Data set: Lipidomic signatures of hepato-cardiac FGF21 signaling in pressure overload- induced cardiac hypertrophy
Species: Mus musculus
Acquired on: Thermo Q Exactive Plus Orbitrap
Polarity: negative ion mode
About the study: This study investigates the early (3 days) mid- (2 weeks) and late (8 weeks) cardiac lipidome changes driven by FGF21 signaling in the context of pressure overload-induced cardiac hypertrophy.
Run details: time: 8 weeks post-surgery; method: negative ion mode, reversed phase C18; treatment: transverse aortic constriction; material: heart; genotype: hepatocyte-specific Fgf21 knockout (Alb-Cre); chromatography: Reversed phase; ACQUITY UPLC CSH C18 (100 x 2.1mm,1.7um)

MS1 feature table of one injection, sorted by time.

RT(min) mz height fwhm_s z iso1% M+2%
1.85 176.8583 7.8e4 14 - - -
1.87 218.8772 1.3e5 5 - - -
1.89 355.0201 8.5e4 21 - - -
1.89 176.9970 6.2e4 10 - - -
1.90 230.9883 6.1e4 9 - - -
1.92 501.1518 4.3e5 5 - - -
1.92 161.8928 4.0e5 15 - - -
1.92 158.8919 3.9e5 198 - - -
1.92 150.8883 3.9e5 5 - - -
1.92 506.1508 3.8e5 5 - - -
1.92 509.1520 3.2e5 5 - - -
1.92 159.8837 3.1e5 86 - - -
1.92 445.1905 3.1e5 4 - - -
1.92 503.1500 2.9e5 5 - - -
1.92 667.5331 2.7e5 5 - - -
1.92 159.9744 2.6e5 8 - - -
1.92 219.8780 2.5e5 239 - - -
1.92 429.1956 2.2e5 4 - - -
1.92 164.8879 1.6e5 6 - - -
1.92 152.8854 1.6e5 5 - - -
1.92 177.9075 1.5e5 6 - - -
1.92 473.2830 1.3e5 5 - - -
1.92 162.8873 1.1e5 6 - - -
1.92 158.8894 1.0e5 6 - - -
1.92 746.6144 1.0e5 5 - - -
1.92 163.8885 7.3e4 5 - - -
1.92 196.8781 6.7e4 6 - - -
1.92 202.8622 6.7e4 8 - - -
1.92 166.8900 5.9e4 9 - - -
1.92 725.6422 5.9e4 8 - - -
1.93 202.8563 2.3e5 14 - - -
1.93 161.8883 1.4e5 5 - - -
1.93 206.8500 8.8e4 154 - - -
1.93 210.8479 8.6e4 8 - - -
1.93 160.9727 7.8e4 7 - - -
1.93 160.8877 7.2e4 5 - - -
1.93 387.0270 6.8e4 8 - - -
1.93 212.9973 6.4e4 31 - - -
1.95 552.3677 6.3e4 6 - - -
1.97 307.0023 7.3e4 12 - - -
1.98 202.8572 1.4e5 5 - - -
2.04 178.8578 1.5e5 29 - - -
2.04 554.3831 1.1e5 7 1 34 -
2.05 914.5417 1.3e5 11 - - -
2.09 176.8583 6.8e4 6 - - -
2.17 466.3306 8.7e4 5 1 30 -
2.17 494.3258 7.9e4 5 - - -
2.17 176.8583 6.7e4 3 - - -
2.20 180.9724 1.3e5 27 - - -
2.20 176.8582 8.0e4 5 - - -
2.24 187.8878 4.2e5 17 - - -
2.24 161.8928 3.1e5 7 - - -
2.25 375.8386 6.0e4 18 - - -
2.32 239.8172 5.9e4 44 - - -
2.34 212.9974 6.2e4 20 - - -
2.37 176.8584 6.4e4 13 - - -
2.40 218.8773 1.3e5 9 - - -
2.47 210.8479 8.1e4 14 - - -
2.48 180.9724 1.3e5 20 - - -
2.51 215.0092 3.3e5 5 - - -
2.52 622.4098 6.4e4 6 1 33 -
2.53 218.8772 1.2e5 4 - - -
2.55 178.8578 1.6e5 27 - - -
2.60 218.8773 1.3e5 6 - - -
2.65 212.9973 6.4e4 7 - - -
2.66 176.8583 7.5e4 8 - - -
2.66 565.0490 5.8e4 18 - - -
2.68 430.1339 9.0e4 4 - - -
2.68 438.1345 7.6e4 4 - - -
2.69 374.1728 3.9e5 4 1 14 -
2.69 436.1323 1.4e5 4 - - -
2.69 433.1328 9.6e4 4 - - -
2.69 434.1315 9.4e4 4 - - -
2.69 435.1332 8.0e4 3 - - -
2.69 590.0898 6.7e4 5 - - -
2.69 358.8485 6.3e4 21 - - -
2.70 355.1590 2.9e5 5 - - -
2.70 330.8576 2.9e5 63 - - -
2.70 371.1538 1.8e5 5 - - -
2.70 359.8462 1.1e5 10 - - -
2.71 433.1137 1.1e5 3 - - -
2.71 230.9877 5.9e4 16 - - -
2.73 180.8549 6.3e4 179 - - -
2.76 176.8583 6.5e4 9 - - -
2.79 161.8929 4.0e5 51 - - -
2.79 164.8943 4.0e5 97 - - -
2.79 161.9124 3.1e5 7 - - -
2.79 215.0092 3.0e5 141 - - -
2.79 171.8842 3.0e5 73 - - -
2.79 265.1481 2.9e5 8 - - -
2.79 177.9075 2.4e5 7 - - -
2.79 311.1639 2.2e5 8 - - -
2.79 557.1519 2.0e5 6 - - -
2.79 190.8583 2.0e5 8 - - -
2.79 156.9798 1.9e5 8 - - -
2.79 197.8558 1.9e5 8 - - -
2.79 859.5886 1.9e5 7 1 48 -
2.79 341.8847 1.7e5 93 - - -
2.79 342.8556 1.7e5 7 - - -
2.79 195.8544 1.6e5 9 - - -
2.79 243.9528 1.4e5 7 - - -
2.79 256.9063 1.3e5 7 - - -
2.79 279.1637 1.2e5 6 - - -
2.79 170.8321 1.1e5 7 - - -
2.79 182.9183 1.1e5 7 - - -
2.79 341.8578 1.0e5 8 - - -
2.79 309.1746 9.6e4 9 - - -
2.79 214.8587 9.1e4 7 - - -
2.79 293.1797 8.9e4 8 - - -
2.79 314.8659 8.3e4 7 - - -
2.79 166.8900 8.3e4 7 - - -
2.79 762.6010 8.3e4 7 - - -
2.79 156.8970 7.9e4 8 - - -
2.79 163.8885 7.7e4 8 - - -
2.79 160.8876 7.4e4 8 - - -
2.79 260.8992 6.8e4 8 - - -
2.79 353.2011 6.7e4 10 - - -
2.79 451.0395 6.4e4 16 - - -
2.79 324.8947 5.9e4 51 - - -
2.79 154.9914 5.9e4 15 - - -
2.83 240.9112 4.1e5 8 - - -
2.83 202.8564 3.6e5 14 - - -
2.83 155.8858 3.1e5 247 - - -
2.83 184.8630 3.0e5 7 - - -
2.83 183.9162 3.0e5 18 - - -
2.83 274.8960 2.8e5 8 - - -
2.83 745.6111 2.6e5 8 1 55 -
2.83 259.9010 2.4e5 7 - - -
2.83 164.8879 2.1e5 8 - - -
2.83 227.9066 1.8e5 71 - - -
2.83 197.8514 1.7e5 8 - - -
2.83 217.8533 1.7e5 8 - - -
2.83 218.8773 1.6e5 7 - - -
2.83 473.2828 1.5e5 7 - - -
2.83 162.8873 1.3e5 8 - - -
2.83 226.9087 1.2e5 37 - - -
2.83 161.8883 1.2e5 8 - - -
2.83 192.8554 1.2e5 8 - - -
2.83 236.8415 1.2e5 17 - - -
2.83 199.8637 1.0e5 8 - - -
2.83 173.8813 9.9e4 100 - - -
2.83 725.6429 9.6e4 7 - - -
2.83 158.8894 9.3e4 10 - - -
2.83 209.8221 8.9e4 17 - - -
2.83 228.8534 8.7e4 16 - - -
2.83 168.8351 8.2e4 6 - - -
2.83 196.8781 7.1e4 12 - - -
2.83 180.8894 6.9e4 28 - - -
2.83 184.9138 6.2e4 14 - - -
2.83 497.0246 6.0e4 15 - - -
2.83 241.9114 6.0e4 6 - - -
2.83 455.0144 5.9e4 18 - - -
2.85 193.9258 1.3e5 90 - - -
2.85 305.0233 6.6e4 18 - - -
2.85 279.0065 6.5e4 14 - - -
2.85 245.0042 6.3e4 33 - - -
2.85 906.5520 6.0e4 15 - - -
2.91 178.8577 1.4e5 10 - - -
2.93 218.8773 1.2e5 4 - - -
2.94 164.8943 3.2e5 5 - - -
2.94 210.8479 8.2e4 24 - - -
2.94 942.5730 7.1e4 12 1 70 -
2.95 187.8878 3.8e5 6 - - -
3.00 176.8583 8.8e4 10 - - -
3.03 492.3465 3.4e5 6 1 26 -
3.03 210.8479 1.0e5 12 - - -
3.04 178.8578 1.4e5 5 - - -
3.04 854.5200 1.4e5 10 - - -
3.07 855.5238 6.9e4 7 - - -
3.11 839.4878 2.9e5 4 1 46 -
3.11 494.3620 8.5e4 4 - - -
3.11 866.5564 6.2e4 4 - - -
3.11 224.8707 5.9e4 85 - - -
3.12 206.9719 1.3e5 81 - - -
3.15 222.8737 7.2e4 73 - - -
3.16 187.8878 3.9e5 10 - - -
3.16 330.8576 3.0e5 28 - - -
3.17 219.8748 1.7e5 106 - - -
3.17 176.8583 6.5e4 5 - - -
3.18 178.8578 1.6e5 22 - - -
3.19 815.4881 1.6e5 5 1 53 -
3.21 511.2773 8.3e4 4 - - -
3.21 366.8074 6.9e4 76 - - -
3.22 210.8478 7.8e4 5 - - -
3.24 161.8844 3.8e5 29 - - -
3.26 326.1882 2.1e5 49 - - -
3.28 187.8878 3.9e5 7 - - -
3.28 210.8479 7.7e4 7 - - -
3.28 425.3070 7.3e4 3 - - -
3.28 176.8582 6.2e4 5 - - -
3.33 187.8878 3.9e5 8 - - -
3.33 164.8943 3.2e5 21 - - -
3.35 791.4880 1.6e5 4 1 45 -
3.37 176.8583 8.0e4 8 - - -
3.37 246.8949 6.2e4 71 - - -
3.39 624.4250 2.4e5 6 1 40 -
3.39 834.5515 8.4e4 9 1 51 -
3.40 650.4410 8.4e4 5 - - -
3.45 794.4989 1.9e5 9 - - -
3.45 767.4878 1.5e5 4 1 46 -
3.46 176.8583 9.5e4 12 - - -
3.47 182.8556 8.9e4 110 - - -
3.47 210.8478 8.4e4 8 - - -
3.47 858.5515 8.3e4 3 - - -
3.47 219.8323 6.0e4 96 - - -
3.51 795.5024 9.3e4 9 - - -
3.54 879.5046 6.0e4 4 - - -
3.54 821.5180 6.0e4 15 - - -
3.55 161.8928 3.5e5 18 - - -
3.55 179.8591 1.1e5 168 - - -
3.55 210.8478 8.7e4 6 - - -
3.57 187.8878 4.1e5 9 - - -
3.57 247.8922 1.7e5 85 - - -
3.57 206.8784 8.4e4 86 - - -
3.57 209.8799 7.8e4 75 - - -
3.61 633.4378 9.1e4 4 - - -
3.61 212.9973 6.1e4 26 - - -
3.62 248.8256 4.3e5 114 - - -
3.62 333.8567 4.1e5 113 - - -
3.62 383.1902 2.8e5 4 - - -
3.62 399.1849 2.2e5 4 - - -
3.62 461.1446 1.2e5 3 - - -
3.62 459.1440 8.9e4 3 - - -
3.62 458.1454 8.8e4 4 - - -
3.62 455.1463 7.2e4 3 - - -
3.64 198.8636 3.2e5 105 - - -
3.64 338.8581 2.4e5 111 - - -
3.64 860.5910 1.6e5 10 1 27 -
3.64 212.8487 1.5e5 176 - - -
3.64 210.8479 9.9e4 11 - - -
3.64 511.2771 6.5e4 3 - - -
3.64 615.1018 6.4e4 3 - - -
3.64 293.1797 6.1e4 10 - - -
3.64 245.0041 5.9e4 38 - - -
3.65 187.8878 3.9e5 6 - - -
3.65 337.0297 8.0e4 11 - - -
3.68 870.5303 2.0e5 6 1 52 -
3.68 604.4623 8.5e4 3 - - -
3.70 176.8583 6.3e4 5 - - -
3.73 218.8773 1.4e5 47 - - -
3.75 178.9767 9.0e4 32 - - -
3.75 176.8580 7.5e4 6 - - -
3.75 211.8491 6.0e4 10 - - -
3.76 180.8585 2.4e5 178 - - -
3.76 778.5038 1.5e5 10 1 56 -
3.76 205.8770 1.2e5 113 - - -
3.76 301.8664 9.3e4 130 - - -
3.76 866.5565 7.7e4 23 1 56 -
3.77 178.8577 1.7e5 28 - - -
3.77 209.8491 1.0e5 165 - - -
3.79 164.8943 3.6e5 44 - - -
3.79 174.8599 1.7e5 176 - - -
3.79 218.8773 1.5e5 12 - - -
3.79 203.8774 8.4e4 37 - - -
3.80 335.8567 2.6e5 114 - - -
3.80 304.8661 1.3e5 176 - - -
3.80 182.8606 1.3e5 38 - - -
3.80 882.5516 1.1e5 7 - - -
3.81 245.8159 8.8e4 108 - - -
3.84 793.5035 3.8e5 5 1 48 15
3.84 638.4410 5.9e4 6 - - -
3.86 867.5194 3.4e5 5 1 52 15
3.86 782.4775 1.6e5 6 1 61 -
3.86 241.8252 9.4e4 178 - - -
3.88 843.5191 2.8e5 5 1 57 -
3.88 854.4990 1.6e5 6 1 60 -
3.88 210.8479 7.8e4 12 - - -
3.89 804.5197 8.4e4 10 - - -
3.90 819.5194 2.7e5 5 1 52 12
3.92 159.8837 3.0e5 41 - - -
3.92 905.5196 9.2e4 6 1 52 -
3.93 564.3448 7.4e4 3 - - -
3.93 346.1776 6.7e4 4 - - -
3.94 161.8928 3.5e5 7 - - -
3.94 176.8583 7.8e4 11 - - -
3.96 880.5148 3.1e5 7 1 64 -
3.96 764.4670 9.0e4 5 - - -
3.97 337.8560 7.5e4 146 - - -
3.97 214.8508 6.7e4 67 - - -
3.98 177.8589 1.7e5 177 - - -
3.98 247.8238 1.3e5 176 - - -
4.00 178.8577 1.5e5 7 - - -
4.02 846.5302 2.7e5 6 1 55 15
4.02 176.8582 6.9e4 11 - - -
4.03 204.9396 3.7e5 10 - - -
4.04 207.8778 1.8e5 112 - - -
4.04 218.8773 1.4e5 8 - - -
4.04 204.8782 1.3e5 111 - - -
4.06 330.8576 3.4e5 38 - - -
4.06 332.8560 2.2e5 116 - - -
4.06 201.8791 1.1e5 172 - - -
4.06 210.8479 9.9e4 7 - - -
4.06 298.8674 9.0e4 66 - - -
4.08 830.4991 1.7e5 9 1 51 -
4.10 178.8577 1.6e5 7 - - -
4.10 246.9013 6.1e4 15 - - -
4.13 161.8844 4.3e5 77 - - -
4.13 881.5200 3.4e5 5 1 54 17
4.13 910.5830 2.4e5 12 1 59 24
4.14 869.5355 1.3e5 4 1 59 -
4.14 855.5040 8.0e4 4 - - -
4.16 793.5036 1.1e5 4 - - -
4.19 817.5037 1.7e5 5 1 66 -
4.19 856.5142 1.2e5 8 - - -
4.19 889.5360 8.1e4 6 1 43 -
4.19 812.5233 7.7e4 5 - - -
4.20 1021.4766 8.1e4 4 1 59 -
4.20 907.5357 5.9e4 3 - - -
4.21 986.5239 6.0e4 6 1 53 -
4.22 795.5197 1.4e5 5 1 52 -
4.22 176.8583 8.7e4 8 - - -
4.22 244.8290 6.5e4 143 - - -
4.24 330.8576 3.0e5 21 - - -
4.24 821.5907 1.2e5 5 - - -
4.24 717.4724 8.5e4 5 - - -
4.24 758.4775 7.1e4 9 - - -
4.25 210.8479 8.2e4 40 - - -
4.27 187.8878 3.9e5 6 - - -
4.29 159.8837 3.0e5 57 - - -
4.29 178.8577 1.6e5 14 - - -
4.30 176.8581 6.3e4 7 - - -
4.30 293.1797 6.3e4 24 - - -
4.30 212.9973 5.9e4 18 - - -
4.31 824.5368 7.1e4 6 - - -
4.34 161.8928 3.6e5 43 - - -
4.34 218.8772 1.4e5 10 - - -
4.34 832.5149 6.9e4 9 1 54 -
4.35 652.4566 2.1e5 6 1 36 -
4.35 846.5306 1.2e5 4 - - -
4.35 302.8653 9.5e4 173 - - -
4.39 743.4877 1.2e5 10 - - -
4.41 933.4227 1.1e5 6 1 52 -
4.41 1071.4917 1.0e5 6 1 68 -
4.41 245.0040 9.0e4 9 - - -
4.41 473.2830 6.9e4 9 - - -
4.41 1070.4920 6.0e4 5 - - -
4.41 212.9971 5.9e4 5 - - -
4.43 212.9101 1.3e5 45 - - -
4.43 373.0110 1.1e5 8 - - -
4.43 259.0009 1.1e5 13 - - -
4.43 939.5519 1.1e5 5 1 50 -
4.43 1036.5391 9.6e4 5 1 64 -
4.43 273.0169 9.0e4 30 - - -
4.43 192.9884 8.8e4 32 - - -
4.43 226.9942 8.8e4 87 - - -
4.43 215.8453 8.5e4 42 - - -
4.43 206.9878 7.5e4 20 - - -
4.43 369.0364 7.3e4 8 - - -
4.43 242.8164 7.3e4 48 - - -
4.43 938.5931 6.5e4 7 1 93 -
4.43 367.0038 6.2e4 8 - - -
4.43 244.9038 6.1e4 6 - - -
4.43 230.9880 6.0e4 10 - - -
4.43 423.0083 5.9e4 53 - - -
4.44 860.5460 1.5e5 7 1 52 -
4.44 447.0278 7.5e4 88 - - -
4.44 212.9973 7.3e4 5 - - -
4.44 762.5088 6.8e4 15 - - -
4.44 577.0320 6.2e4 14 - - -
4.46 798.5301 2.1e5 14 1 60 -
4.47 158.8919 3.3e5 28 - - -
4.47 178.8576 1.3e5 3 - - -
4.47 176.8582 1.0e5 11 - - -
4.48 244.9168 6.3e4 67 - - -
4.50 898.5617 4.2e5 6 1 63 17
4.50 719.5353 3.8e5 6 1 42 -
4.50 353.0246 7.4e4 20 - - -
4.50 230.9875 6.7e4 21 - - -
4.51 376.8361 9.0e4 61 - - -
4.51 834.5305 8.4e4 7 1 64 -
4.51 195.8543 7.3e4 11 - - -
4.54 874.5618 2.3e5 7 1 52 12
4.54 218.8772 1.1e5 8 - - -
4.55 409.3116 2.8e5 5 1 30 -
4.55 178.8577 1.5e5 6 - - -
4.55 795.5193 1.1e5 7 1 49 -
4.55 243.8152 7.1e4 25 - - -
4.57 745.5038 7.7e4 6 - - -
4.57 971.4601 6.0e4 5 - - -
4.58 353.2010 5.9e4 29 - - -
4.61 187.8878 4.2e5 10 - - -
4.61 178.8577 1.4e5 17 - - -
4.61 176.8582 6.5e4 11 - - -
4.62 212.9971 7.5e4 9 - - -
4.63 856.5508 1.5e5 6 1 48 -
4.63 821.5350 9.3e4 10 - - -
4.66 161.8844 4.3e5 18 - - -
4.66 162.9977 7.6e4 35 - - -
4.67 245.0040 6.4e4 23 - - -
4.68 186.1125 1.4e5 59 - - -
4.68 367.0040 6.1e4 8 - - -
4.68 212.9973 6.0e4 9 - - -
4.70 207.0042 6.6e4 85 - - -
4.71 772.4942 1.8e5 5 1 44 -
4.71 804.4985 8.8e4 7 1 64 -
4.71 749.5459 8.5e4 5 - - -
4.71 358.8484 7.3e4 16 - - -
4.71 915.5514 6.7e4 5 - - -
4.72 326.1882 2.2e5 56 - - -
4.72 341.8578 6.5e4 19 - - -
